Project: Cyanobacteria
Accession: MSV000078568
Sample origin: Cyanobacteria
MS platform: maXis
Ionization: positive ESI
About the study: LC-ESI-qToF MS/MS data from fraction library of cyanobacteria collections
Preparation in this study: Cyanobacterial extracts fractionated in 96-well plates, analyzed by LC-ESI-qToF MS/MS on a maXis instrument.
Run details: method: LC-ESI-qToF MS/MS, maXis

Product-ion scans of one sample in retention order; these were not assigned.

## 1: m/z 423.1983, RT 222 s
<116.0518, 5> <141.0010, 7> <141.0247, 5> <141.0743, 5> <147.1205, 5> <211.0573, 5> <212.0658, 6> <229.0750, 10> <249.0886, 5> <289.0777, 5>
<297.1361, 5> <301.0598, 5> <313.2036, 7> <315.1447, 8> <325.6988, 5> <334.1648, 5> <335.2097, 5> <338.1530, 5> <345.2382, 5> <355.2232, 5>
<358.1888, 5> <367.3160, 5> <385.1022, 5> <385.1373, 5> <409.1571, 5> <420.2441, 8> <421.1754, 6> <423.1988, 100>

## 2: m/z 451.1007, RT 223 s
<109.1008, 2> <119.0837, 2> <150.8860, 2> <158.0931, 2> <165.0656, 3> <208.1043, 2> <211.0674, 4> <217.0948, 2> <229.0703, 10> <247.0856, 6>
<273.1470, 2> <279.1242, 2> <289.0800, 6> <295.1078, 2> <297.1365, 4> <298.0770, 2> <307.0858, 2> <315.1499, 4> <323.1576, 2> <349.1470, 2>
<357.1396, 2> <363.1751, 4> <367.1995, 2> <369.2059, 2> <375.2233, 3> <449.1719, 2> <449.2455, 3> <451.0989, 100>

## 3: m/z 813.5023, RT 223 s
<211.0632, 93> <212.0663, 9> <229.0745, 75> <230.0780, 17> <241.0746, 12> <243.0895, 10> <247.0858, 51> <259.0811, 11> <261.1153, 9> <279.1263, 59>
<280.1282, 16> <297.1363, 100> <298.1412, 26> <299.1363, 13> <303.1509, 9> <315.1468, 48> <317.1406, 9> <381.2064, 24> <383.1754, 25> <399.2165, 17>
<437.1908, 28> <441.2213, 9> <451.2334, 16> <452.2378, 11> <520.2988, 9> <553.3328, 9> <555.3171, 83> <556.3240, 12>

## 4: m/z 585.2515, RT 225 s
<62.9655, 9> <68.0481, 8> <143.0839, 8> <182.1118, 8> <202.0498, 7> <213.0761, 7> <223.0945, 9> <245.1130, 10> <249.1017, 7> <265.1161, 7>
<281.0901, 16> <297.1437, 9> <299.1168, 19> <307.1268, 11> <309.1279, 13> <338.0623, 9> <343.1603, 7> <385.1447, 11> <392.6855, 10> <395.1672, 11>
<398.2619, 7> <437.7309, 9> <457.2599, 10> <470.2368, 8> <527.0763, 8> <583.3479, 11> <583.5803, 8> <585.2508, 100>

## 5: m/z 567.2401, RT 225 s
<109.1078, 9> <155.1128, 12> <211.0763, 8> <226.1039, 9> <235.1401, 9> <238.1004, 9> <245.1161, 9> <260.1190, 9> <271.0923, 8> <279.1266, 9>
<304.1417, 9> <307.0676, 9> <310.2357, 9> <341.1209, 9> <345.0690, 10> <346.1604, 8> <353.2426, 11> <355.1866, 8> <361.2395, 8> <369.1451, 9>
<375.1546, 10> <391.1883, 13> <425.1809, 8> <438.1641, 9> <451.0973, 10> <564.2242, 9> <565.3594, 8> <567.2397, 100>

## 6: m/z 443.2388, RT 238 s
<145.1026, 5> <156.1034, 3> <194.1206, 4> <216.1387, 4> <224.1123, 4> <246.1205, 3> <256.0823, 3> <271.2104, 3> <281.1853, 4> <310.1051, 3>
<323.1963, 12> <324.1980, 5> <331.1974, 4> <339.1940, 4> <359.2188, 4> <380.1948, 6> <381.2022, 19> <382.1991, 5> <383.1646, 6> <383.2197, 100>
<384.2225, 33> <385.2271, 4> <401.2422, 3> <405.2426, 4> <429.1282, 3> <441.2245, 8> <441.3031, 5> <443.2386, 12>

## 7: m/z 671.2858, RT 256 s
<151.0060, 3> <152.0889, 4> <195.0616, 4> <275.0717, 3> <281.1006, 6> <299.1089, 5> <309.1360, 12> <310.1314, 4> <321.1613, 4> <327.2026, 4>
<344.1837, 4> <347.1807, 8> <365.1916, 4> <367.1330, 6> <385.1461, 9> <387.2545, 3> <395.1646, 11> <419.1372, 4> <421.2329, 4> <422.2231, 4>
<453.1757, 5> <471.1835, 7> <481.2076, 4> <482.1839, 4> <668.2855, 3> <668.8310, 4> <669.3609, 4> <671.2882, 100>

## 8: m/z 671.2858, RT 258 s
<125.0976, 10> <181.1165, 8> <195.0614, 9> <207.0991, 8> <213.0697, 7> <220.2083, 9> <221.1514, 7> <224.0792, 8> <281.0966, 21> <282.1067, 9>
<309.1275, 9> <344.1812, 9> <347.1730, 10> <348.1942, 9> <367.1239, 12> <391.1944, 9> <395.1644, 14> <399.1940, 9> <399.2361, 8> <403.2493, 9>
<407.1753, 9> <471.1731, 9> <507.4819, 8> <513.3179, 8> <517.9409, 8> <567.2418, 16> <596.0443, 8> <671.2886, 100>

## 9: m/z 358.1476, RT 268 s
<107.0468, 4> <122.0701, 4> <137.0580, 4> <146.0690, 29> <147.0729, 10> <156.0282, 3> <163.1146, 3> <169.0959, 4> <186.0322, 30> <196.1137, 6>
<197.1077, 3> <233.0906, 16> <234.0975, 4> <243.0726, 3> <244.0778, 7> <245.0765, 4> <246.0790, 3> <260.0732, 7> <262.0889, 4> <281.1716, 5>
<281.2019, 5> <282.1756, 5> <288.9178, 3> <299.2007, 6> <347.1559, 4> <355.1870, 3> <356.1753, 11> <358.1468, 100>

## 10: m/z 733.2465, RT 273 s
<99.0801, 6> <140.1456, 13> <156.1422, 9> <157.1403, 5> <161.0019, 7> <164.9965, 6> <178.9965, 5> <179.0168, 5> <181.0204, 5> <186.0300, 5>
<187.0326, 5> <236.0400, 6> <254.0690, 6> <302.0093, 10> <303.0202, 8> <334.1442, 36> <335.1468, 8> <336.1416, 17> <350.6627, 5> <358.1502, 15>
<394.0433, 5> <398.0865, 100> <399.0877, 31> <400.0857, 55> <401.0912, 16> <445.2579, 6> <542.0394, 5> <577.2131, 5>

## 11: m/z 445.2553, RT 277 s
<54.9417, 5> <147.1259, 4> <157.0350, 4> <165.0453, 4> <181.2001, 4> <188.0549, 4> <202.0670, 4> <225.1092, 4> <237.1191, 4> <247.9601, 4>
<248.1325, 4> <253.1440, 7> <265.0225, 4> <273.2005, 4> <286.1397, 4> <289.1809, 4> <303.0671, 4> <323.1571, 4> <353.1646, 4> <383.2181, 12>
<385.2381, 21> <386.2362, 12> <402.0081, 4> <405.1991, 4> <426.2163, 4> <443.1677, 4> <443.2499, 4> <445.2574, 100>

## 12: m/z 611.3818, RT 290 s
<137.0268, 9> <201.0810, 9> <211.0642, 58> <225.0778, 10> <229.0761, 100> <230.0774, 13> <233.0655, 12> <233.1246, 13> <243.0864, 18> <247.0847, 39>
<295.1544, 11> <299.1029, 11> <307.1602, 56> <308.1622, 18> <309.2006, 13> <325.1694, 94> <326.1742, 26> <331.1845, 17> <343.1057, 11> <343.1815, 52>
<344.1813, 13> <347.1690, 10> <354.1678, 15> <361.1949, 11> <383.1761, 47> <479.2658, 22> <576.3586, 10> <590.3122, 11>

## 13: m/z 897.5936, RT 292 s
<211.0659, 46> <225.0848, 11> <226.0802, 7> <228.9168, 8> <229.0741, 39> <230.0766, 23> <247.0841, 37> <257.0995, 11> <261.0995, 7> <287.1201, 9>
<307.1582, 33> <311.1512, 8> <313.1678, 9> <325.1694, 53> <327.1777, 10> <331.1845, 13> <343.1775, 38> <344.1828, 13> <361.2135, 7> <383.1758, 19>
<479.2691, 26> <501.2473, 22> <507.3038, 7> <575.3555, 15> <593.3813, 8> <611.3834, 100> <612.3842, 35> <632.3577, 7>

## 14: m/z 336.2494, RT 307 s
<46.9557, 10> <101.9512, 10> <119.0838, 12> <130.0880, 12> <137.0963, 10> <147.1183, 11> <161.1120, 10> <169.0575, 11> <194.1176, 14> <207.1077, 19>
<208.1401, 10> <218.0901, 13> <231.1621, 11> <234.1463, 49> <235.1507, 11> <243.1724, 10> <245.1143, 18> <245.1689, 11> <248.1308, 15> <257.0064, 12>
<286.0683, 10> <318.2394, 21> <319.2429, 17> <321.2466, 11> <333.2001, 11> <334.2043, 16> <334.2376, 25> <336.2502, 100>

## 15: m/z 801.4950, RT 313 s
<135.0140, 6> <177.1128, 5> <230.1192, 5> <284.2802, 5> <318.2145, 5> <331.1849, 5> <335.1991, 5> <339.0468, 6> <343.9418, 5> <374.1909, 4>
<381.1798, 4> <398.1660, 5> <411.2737, 4> <414.2252, 5> <419.2711, 6> <421.1559, 5> <439.3139, 7> <462.2176, 5> <485.1464, 5> <491.2101, 5>
<531.1268, 6> <537.1890, 4> <554.1758, 6> <559.1624, 4> <593.0986, 5> <638.8334, 5> <798.5398, 5> <801.4974, 100>

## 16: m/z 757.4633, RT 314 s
<109.0245, 7> <128.9555, 8> <142.9385, 8> <226.9542, 7> <233.0448, 6> <241.1468, 7> <247.0826, 6> <251.1977, 6> <274.1347, 7> <290.9561, 6>
<291.1564, 7> <293.1464, 8> <326.1842, 7> <329.1562, 7> <355.1629, 7> <371.1581, 7> <398.8970, 7> <409.2259, 7> <448.3154, 7> <473.1147, 8>
<479.2728, 8> <507.1142, 7> <532.1822, 8> <551.0507, 6> <579.2413, 8> <598.6416, 8> <625.1351, 6> <757.4686, 100>

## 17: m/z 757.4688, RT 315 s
<152.0717, 3> <219.0936, 3> <245.0817, 3> <257.1086, 3> <276.1123, 3> <321.1861, 3> <339.1461, 4> <341.1685, 4> <355.1561, 4> <373.2343, 2>
<385.0365, 2> <411.2256, 2> <413.2419, 2> <423.1518, 2> <469.1693, 3> <522.5942, 2> <535.6685, 3> <588.6099, 2> <590.3301, 2> <615.2334, 2>
<616.9030, 2> <623.3656, 2> <665.9003, 2> <677.9355, 2> <689.0647, 2> <689.2998, 3> <755.8973, 2> <757.4682, 100>

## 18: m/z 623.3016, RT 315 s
<107.9653, 7> <153.0943, 9> <205.0138, 10> <229.0700, 7> <263.0558, 7> <275.1244, 8> <284.2100, 9> <292.1458, 7> <326.1773, 10> <326.8138, 9>
<335.1193, 7> <341.2198, 7> <354.8639, 7> <355.1526, 7> <368.9014, 9> <373.1949, 8> <387.2383, 8> <388.6887, 8> <398.1266, 7> <407.1917, 7>
<420.0054, 7> <437.2312, 9> <457.0171, 9> <477.2365, 7> <490.4125, 8> <551.2280, 7> <590.2238, 9> <623.3032, 100>

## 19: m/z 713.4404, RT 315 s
<192.0822, 8> <210.0741, 10> <247.1236, 8> <285.1099, 10> <293.1084, 15> <305.0793, 8> <327.0621, 8> <332.1675, 9> <351.1844, 8> <361.1692, 12>
<361.2431, 8> <379.1873, 24> <380.1862, 18> <395.1540, 9> <402.2352, 9> <409.2787, 8> <421.1482, 8> <469.1559, 8> <471.1994, 8> <504.2550, 8>
<515.2951, 9> <536.1983, 8> <563.3687, 9> <586.0922, 10> <616.2705, 10> <653.5403, 9> <711.3944, 12> <713.4453, 100>

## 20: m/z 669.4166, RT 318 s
<139.0351, 2> <187.0327, 1> <189.0932, 2> <213.1264, 1> <214.1233, 2> <226.9562, 2> <271.1416, 3> <293.1334, 2> <304.0793, 2> <329.3266, 2>
<333.2029, 9> <338.2443, 1> <339.1885, 2> <357.1657, 2> <357.2020, 6> <358.2036, 2> <365.0924, 2> <391.1924, 2> <404.2618, 2> <435.6600, 2>
<449.2902, 1> <457.1920, 1> <489.6949, 1> <516.1046, 1> <516.1860, 2> <580.5220, 2> <648.3466, 2> <669.4197, 100>

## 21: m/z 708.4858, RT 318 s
<136.0847, 63> <159.0187, 52> <165.0503, 57> <171.1134, 64> <187.1062, 64> <229.0402, 49> <233.1881, 73> <248.0664, 57> <257.0706, 96> <259.1200, 66>
<277.2153, 53> <312.1382, 52> <329.2327, 66> <371.1618, 54> <374.3457, 55> <391.1491, 49> <395.1585, 51> <397.2420, 55> <399.2079, 58> <400.1628, 58>
<479.2346, 49> <480.9439, 61> <515.2640, 49> <567.2967, 53> <619.4272, 61> <692.7271, 53> <696.9554, 55> <708.4863, 100>

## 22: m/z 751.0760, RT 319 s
<161.0987, 8> <181.1033, 7> <183.1180, 8> <195.1197, 8> <213.1619, 8> <223.1463, 12> <227.1464, 7> <241.1577, 18> <241.1893, 8> <242.1625, 11>
<279.1729, 13> <297.1849, 7> <298.1891, 9> <319.1678, 8> <339.1960, 7> <361.1710, 7> <379.1860, 7> <421.2000, 8> <425.0911, 11> <481.2206, 12>
<483.2082, 8> <485.1128, 10> <609.1289, 16> <669.1529, 70> <670.1554, 51> <671.1581, 13> <749.0795, 91> <751.0809, 100>

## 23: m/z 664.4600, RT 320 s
<109.1060, 21> <155.0760, 23> <199.0964, 22> <200.7848, 20> <223.0949, 22> <229.0797, 23> <233.1922, 22> <239.1861, 21> <252.9649, 21> <260.8726, 21>
<272.1359, 24> <293.2122, 31> <300.7021, 25> <327.8336, 24> <333.1964, 44> <355.1536, 26> <357.2031, 30> <379.2060, 29> <381.2317, 22> <389.0861, 27>
<408.0929, 23> <412.9922, 21> <428.1251, 24> <547.0795, 21> <618.1460, 21> <623.3622, 24> <647.4401, 29> <664.4583, 100>

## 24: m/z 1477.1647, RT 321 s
<137.0570, 7> <200.0353, 7> <210.1438, 7> <281.1556, 7> <283.1647, 8> <298.1948, 8> <337.1742, 7> <347.2059, 7> <427.2029, 8> <468.1208, 7>
<472.0691, 8> <485.1296, 9> <500.2196, 8> <542.2480, 8> <580.6041, 7> <609.1318, 24> <610.1393, 7> <669.1562, 67> <670.1611, 29> <749.0764, 91>
<750.0822, 39> <751.0837, 100> <752.0832, 30> <753.0869, 17> <771.3246, 7> <1245.4290, 7> <1290.5769, 7> <1477.1802, 7>

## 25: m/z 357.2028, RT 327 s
<116.9912, 6> <135.1163, 6> <139.1480, 7> <155.0850, 7> <157.0451, 7> <166.0569, 6> <180.9619, 7> <187.1555, 6> <189.1346, 6> <190.0922, 10>
<191.0688, 100> <192.0731, 15> <194.9843, 6> <198.0728, 8> <205.1198, 6> <213.1224, 18> <229.1671, 6> <230.1279, 6> <231.1021, 15> <232.1321, 6>
<233.8028, 6> <271.1235, 14> <299.1950, 10> <300.1998, 7> <316.0857, 7> <332.1830, 7> <339.2023, 11> <357.2034, 47>

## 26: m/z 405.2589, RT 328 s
<114.9936, 3> <147.0802, 3> <149.0563, 4> <153.1268, 3> <171.1163, 3> <173.0823, 4> <201.1601, 4> <203.1380, 4> <211.0595, 3> <223.8656, 4>
<229.0858, 4> <237.1775, 4> <238.0917, 4> <263.2374, 4> <263.2664, 3> <267.1881, 4> <280.0524, 4> <287.1609, 3> <317.1372, 4> <319.1537, 4>
<343.1759, 8> <359.1555, 4> <368.7266, 4> <369.1636, 5> <371.1381, 4> <371.1841, 3> <403.1849, 5> <405.2612, 100>

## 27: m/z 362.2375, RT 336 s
<112.9960, 19> <123.0428, 20> <132.0453, 23> <135.0789, 20> <153.0919, 20> <159.1165, 20> <191.1374, 24> <192.0685, 27> <192.1182, 24> <197.1351, 20>
<204.0689, 21> <208.0943, 24> <221.0777, 22> <237.0206, 23> <264.9962, 22> <282.1705, 25> <283.1911, 25> <304.1729, 22> <306.1301, 20> <319.2062, 20>
<320.1207, 20> <323.2225, 19> <325.2149, 22> <331.1890, 19> <347.9066, 25> <360.2289, 36> <360.2756, 20> <362.2372, 100>

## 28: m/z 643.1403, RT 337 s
<135.0533, 7> <140.1399, 8> <141.0697, 7> <156.0957, 9> <174.1384, 7> <225.1648, 8> <309.2002, 15> <317.2155, 8> <318.1329, 8> <335.2282, 8>
<347.1863, 8> <349.2303, 7> <371.1682, 6> <396.8605, 8> <435.2106, 7> <453.9966, 8> <478.1189, 7> <494.7716, 7> <525.1217, 7> <545.2914, 7>
<552.2847, 6> <573.2123, 7> <601.1080, 7> <627.4012, 8> <640.1016, 8> <640.5800, 7> <641.3257, 7> <643.1453, 100>

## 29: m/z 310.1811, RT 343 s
<107.0984, 4> <139.1122, 5> <141.0058, 4> <153.0547, 4> <156.1403, 4> <161.1182, 4> <162.0973, 4> <165.0601, 5> <171.0323, 4> <179.0668, 4>
<183.1532, 4> <184.1259, 4> <206.1492, 5> <207.0874, 4> <211.0412, 4> <225.0901, 4> <229.2233, 4> <232.1917, 4> <238.1255, 5> <248.8971, 4>
<249.7613, 5> <251.7972, 4> <268.9628, 4> <279.0562, 4> <294.7670, 4> <301.1151, 4> <306.7426, 5> <310.1806, 100>

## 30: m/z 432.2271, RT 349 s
<147.0784, 1> <187.0600, 1> <261.1045, 1> <428.0217, 1> <432.2307, 100>

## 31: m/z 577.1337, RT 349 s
<103.0252, 8> <147.0486, 8> <149.0244, 47> <150.0318, 10> <169.0191, 12> <171.9998, 10> <193.0518, 33> <194.0497, 18> <228.0685, 7> <241.1920, 8>
<253.1008, 8> <281.1121, 9> <285.0868, 12> <291.1572, 8> <305.2084, 10> <341.0699, 8> <342.0666, 8> <385.0907, 31> <385.1817, 9> <386.1054, 12>
<386.8787, 8> <410.2139, 13> <432.4594, 7> <445.3087, 7> <463.2334, 7> <469.3056, 8> <487.5923, 9> <577.1356, 100>

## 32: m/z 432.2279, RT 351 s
<396.2537, 1> <432.2300, 100>

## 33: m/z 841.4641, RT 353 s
<167.1067, 1> <173.0238, 1> <203.0547, 2> <242.9827, 1> <257.0538, 1> <281.1144, 1> <295.1736, 2> <301.3222, 1> <308.6940, 1> <314.0987, 1>
<339.7797, 2> <340.1760, 1> <367.1100, 2> <396.2530, 1> <431.6882, 2> <432.2258, 100> <432.8137, 1> <432.9903, 2> <433.2306, 26> <434.2223, 42>
<435.2244, 8> <436.2259, 2> <441.1298, 1> <448.1873, 2> <465.8138, 2> <590.2127, 1> <684.8173, 1> <750.8646, 2>

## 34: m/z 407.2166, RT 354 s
<95.0857, 7> <100.9908, 8> <119.0882, 20> <121.0638, 7> <145.0711, 7> <147.0788, 7> <148.0901, 8> <155.0636, 8> <164.1050, 7> <182.0705, 28>
<183.0558, 57> <184.0437, 8> <200.0817, 14> <213.0989, 7> <226.0675, 7> <234.1123, 9> <255.0000, 9> <261.1094, 8> <301.0495, 9> <309.1769, 8>
<316.1657, 9> <342.2393, 8> <365.3697, 7> <366.9501, 10> <378.2190, 100> <379.2224, 17> <405.2590, 21> <407.2214, 22>

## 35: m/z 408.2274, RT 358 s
<109.0980, 3> <119.0846, 4> <135.0558, 2> <143.0006, 2> <161.0579, 2> <161.1417, 3> <179.1456, 3> <182.0749, 4> <183.0580, 4> <200.0855, 3>
<201.0863, 7> <219.1025, 2> <222.1028, 2> <238.9118, 2> <240.1438, 2> <252.9973, 3> <256.1109, 2> <271.1743, 2> <292.0575, 2> <331.3303, 3>
<350.0034, 2> <355.6894, 3> <378.2202, 35> <379.2228, 9> <380.2187, 4> <405.2639, 9> <406.2676, 4> <408.2271, 100>

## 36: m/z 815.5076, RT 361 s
<107.0863, 8> <149.0997, 10> <253.0722, 9> <282.0839, 8> <313.0003, 8> <326.9006, 7> <392.1299, 8> <399.1960, 11> <415.2718, 9> <432.2233, 13>
<434.2184, 8> <434.2623, 8> <437.1194, 7> <449.2397, 8> <477.2153, 9> <491.3082, 9> <497.8097, 8> <505.2169, 7> <613.1381, 8> <685.4708, 7>
<706.2438, 9> <733.0812, 10> <736.9606, 9> <749.4501, 7> <766.4144, 8> <784.4457, 8> <813.7097, 7> <815.5162, 100>

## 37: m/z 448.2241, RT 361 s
<115.0424, 4> <125.1290, 4> <172.9850, 4> <180.9990, 4> <190.1674, 4> <223.1153, 4> <242.0938, 4> <242.9865, 4> <259.0847, 4> <264.0511, 4>
<289.2008, 4> <297.1437, 4> <297.1712, 4> <318.0660, 4> <322.2072, 6> <347.1276, 4> <360.1284, 4> <363.1893, 7> <373.1903, 4> <381.2076, 9>
<397.2260, 4> <410.3385, 4> <416.1359, 4> <420.3402, 4> <427.2297, 4> <432.1569, 4> <446.2428, 97> <448.2260, 100>

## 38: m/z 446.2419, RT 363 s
<121.0596, 2> <146.0942, 2> <153.1164, 2> <162.0190, 3> <169.1016, 3> <208.0684, 2> <219.1748, 2> <253.0750, 2> <265.0997, 3> <275.0154, 2>
<293.0512, 2> <320.2095, 2> <331.9861, 3> <356.0457, 2> <357.1613, 4> <363.1968, 7> <375.1851, 4> <381.2121, 3> <386.2315, 2> <387.1794, 3>
<394.2168, 2> <397.1978, 2> <400.1953, 3> <400.8951, 2> <403.1848, 3> <411.2589, 3> <414.7644, 2> <446.2451, 100>

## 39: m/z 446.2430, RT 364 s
<186.0376, 3> <211.0618, 3> <229.0760, 4> <231.0986, 3> <241.0832, 4> <265.1030, 4> <279.1165, 3> <285.6848, 3> <297.1126, 3> <337.8938, 4>
<350.6886, 3> <357.1727, 3> <363.1893, 4> <363.2317, 3> <372.1691, 3> <376.1920, 3> <381.2035, 6> <382.2261, 3> <383.1662, 4> <385.2266, 4>
<403.1826, 3> <405.1502, 3> <411.2556, 4> <412.2473, 6> <421.1890, 3> <426.2195, 3> <434.3728, 4> <446.2432, 100>

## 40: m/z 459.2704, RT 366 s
<156.0461, 5> <177.1320, 5> <191.0736, 5> <195.1088, 6> <207.0202, 5> <231.0915, 5> <231.1409, 6> <249.0890, 5> <252.0882, 5> <252.1279, 6>
<272.1844, 5> <278.2075, 11> <284.1559, 4> <291.1563, 5> <292.1593, 5> <314.1205, 5> <333.1693, 8> <345.0354, 5> <360.2413, 5> <370.1790, 5>
<381.1062, 6> <400.2379, 5> <417.2283, 7> <428.6594, 5> <430.1646, 5> <444.2795, 8> <457.2961, 5> <459.2726, 100>

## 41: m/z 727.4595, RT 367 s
<155.0679, 2> <179.0999, 2> <183.1199, 2> <217.1562, 2> <233.0811, 1> <247.1263, 1> <269.0803, 2> <315.0943, 2> <339.2005, 2> <343.1468, 2>
<389.1982, 2> <396.2340, 2> <405.1295, 2> <405.1895, 2> <417.1342, 2> <459.2697, 2> <466.7982, 2> <507.1855, 2> <607.4724, 2> <613.5206, 2>
<635.0859, 2> <641.3353, 2> <642.3632, 2> <655.3771, 2> <712.4857, 2> <722.4221, 2> <725.4048, 2> <727.4590, 100>

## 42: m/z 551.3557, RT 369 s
<143.0648, 12> <171.0898, 6> <171.1185, 6> <199.0903, 16> <201.0213, 7> <218.0844, 8> <235.1522, 7> <256.9810, 9> <257.1151, 6> <258.0573, 8>
<259.1134, 7> <268.8164, 9> <287.1230, 8> <303.1359, 7> <303.7287, 6> <350.8750, 6> <388.2102, 7> <391.4677, 6> <392.1649, 6> <405.9318, 6>
<410.7173, 8> <439.3895, 6> <468.9730, 7> <481.7775, 8> <517.3754, 6> <522.2031, 6> <549.0396, 6> <551.3572, 100>

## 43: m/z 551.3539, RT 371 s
<111.0433, 6> <127.0350, 5> <142.0644, 5> <143.0576, 6> <152.0054, 4> <199.1022, 7> <218.0784, 4> <219.0670, 5> <223.1360, 4> <235.0678, 5>
<236.1420, 7> <239.0932, 4> <251.1348, 4> <275.1256, 6> <281.1350, 4> <284.0758, 4> <287.1418, 5> <299.1951, 5> <335.1957, 4> <356.1284, 5>
<356.1660, 4> <456.2345, 4> <465.2492, 4> <467.1000, 5> <467.3022, 5> <495.2148, 4> <549.3013, 4> <551.3555, 100>

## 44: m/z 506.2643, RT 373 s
<90.9990, 1> <110.0575, 1> <161.0944, 1> <164.0681, 1> <164.1072, 3> <165.1137, 1> <166.0882, 1> <173.0893, 1> <180.0225, 1> <192.1009, 6>
<200.1020, 1> <218.1368, 1> <226.9498, 1> <257.1049, 2> <268.1734, 1> <288.2363, 1> <329.9688, 1> <349.1392, 1> <402.2543, 1> <404.3966, 1>
<412.1858, 1> <421.2181, 1> <448.2348, 1> <448.3042, 1> <466.1739, 1> <487.2628, 1> <503.2488, 1> <506.2642, 100>

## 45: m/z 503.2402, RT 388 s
<142.0547, 22> <152.0469, 26> <166.0793, 27> <171.0746, 22> <174.0280, 23> <192.0997, 24> <226.9509, 28> <236.8977, 22> <238.1153, 28> <277.1778, 22>
<289.2307, 25> <305.2215, 24> <313.2109, 22> <331.0364, 27> <335.2063, 28> <340.1140, 25> <363.6562, 25> <379.1503, 25> <384.3725, 29> <388.7196, 28>
<433.1856, 47> <443.2213, 96> <444.2161, 45> <478.2190, 27> <487.2175, 23> <492.4767, 24> <501.3003, 22> <503.2373, 100>

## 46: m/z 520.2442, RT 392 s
<137.0937, 3> <152.8847, 4> <220.9912, 3> <245.1528, 3> <264.1311, 3> <273.1039, 4> <279.2322, 4> <303.0484, 3> <315.1895, 4> <316.2256, 3>
<332.2244, 4> <336.0882, 4> <341.2155, 3> <353.2004, 3> <363.2004, 4> <383.2218, 4> <399.1389, 3> <419.1890, 3> <429.0540, 4> <440.8705, 3>
<455.2095, 3> <458.2974, 3> <481.4792, 4> <495.1605, 3> <517.3755, 4> <518.2778, 3> <518.3627, 6> <520.2439, 100>

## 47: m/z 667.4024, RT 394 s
<151.0397, 6> <158.9654, 5> <178.0757, 5> <192.0072, 6> <226.9516, 6> <284.1521, 6> <288.9291, 5> <329.1483, 6> <331.2169, 6> <353.1890, 6>
<356.1274, 5> <357.1664, 6> <362.2106, 5> <363.1556, 6> <375.2485, 9> <407.2267, 5> <434.2968, 6> <443.1800, 6> <445.1261, 7> <449.2926, 5>
<455.1923, 5> <461.1604, 6> <484.0589, 6> <553.2147, 5> <599.0881, 6> <605.3006, 5> <664.4638, 6> <667.4023, 100>

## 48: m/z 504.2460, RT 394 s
<158.0158, 14> <159.0432, 16> <198.0912, 13> <203.0999, 17> <204.0369, 14> <210.1139, 13> <215.0291, 15> <225.1315, 15> <226.1300, 14> <235.0813, 15>
<258.2643, 13> <283.6927, 14> <287.1491, 16> <297.1118, 14> <298.1331, 14> <319.0807, 15> <352.9235, 23> <392.8773, 13> <394.7810, 15> <397.1690, 14>
<438.7167, 25> <443.2206, 22> <484.2297, 14> <485.3656, 14> <486.7599, 15> <501.3394, 14> <502.3811, 14> <504.2469, 100>

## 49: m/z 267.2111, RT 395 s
<95.0838, 35> <101.0167, 44> <109.0306, 39> <111.1191, 34> <117.0682, 41> <130.8949, 48> <131.0839, 54> <153.1260, 44> <155.0877, 41> <157.1266, 37>
<167.1787, 44> <168.1012, 44> <174.1382, 37> <183.1145, 38> <188.8191, 43> <191.1846, 86> <209.1909, 72> <225.0392, 36> <225.1706, 40> <226.7981, 35>
<227.2017, 81> <228.0677, 51> <231.0831, 39> <233.1266, 42> <243.2155, 37> <245.0906, 43> <265.1446, 100> <267.2105, 56>

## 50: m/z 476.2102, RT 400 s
<81.9522, 3> <149.1333, 3> <160.0270, 4> <162.0430, 45> <163.0451, 4> <164.0413, 5> <167.0784, 3> <233.0719, 3> <244.1505, 3> <258.7126, 3>
<281.1424, 3> <282.1264, 3> <289.7079, 3> <307.9742, 3> <320.9359, 3> <353.1284, 90> <354.1332, 27> <355.1331, 8> <356.1263, 3> <409.1098, 6>
<421.1651, 4> <433.1534, 3> <436.1074, 3> <458.3573, 3> <473.3434, 13> <474.3015, 4> <474.3488, 4> <476.2099, 100>

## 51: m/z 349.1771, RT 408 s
<101.0007, 6> <182.1167, 6> <189.1528, 6> <219.1356, 6> <220.1489, 7> <222.9334, 8> <235.1333, 11> <256.9294, 6> <260.0811, 7> <260.1705, 6>
<260.2128, 7> <266.9331, 6> <267.2583, 7> <272.2988, 6> <295.1462, 7> <297.1531, 6> <301.1618, 7> <302.1761, 7> <304.2588, 7> <318.1289, 7>
<319.2161, 7> <321.2603, 6> <323.8015, 6> <329.2235, 7> <332.2990, 8> <333.2778, 6> <347.1612, 9> <349.1773, 100>
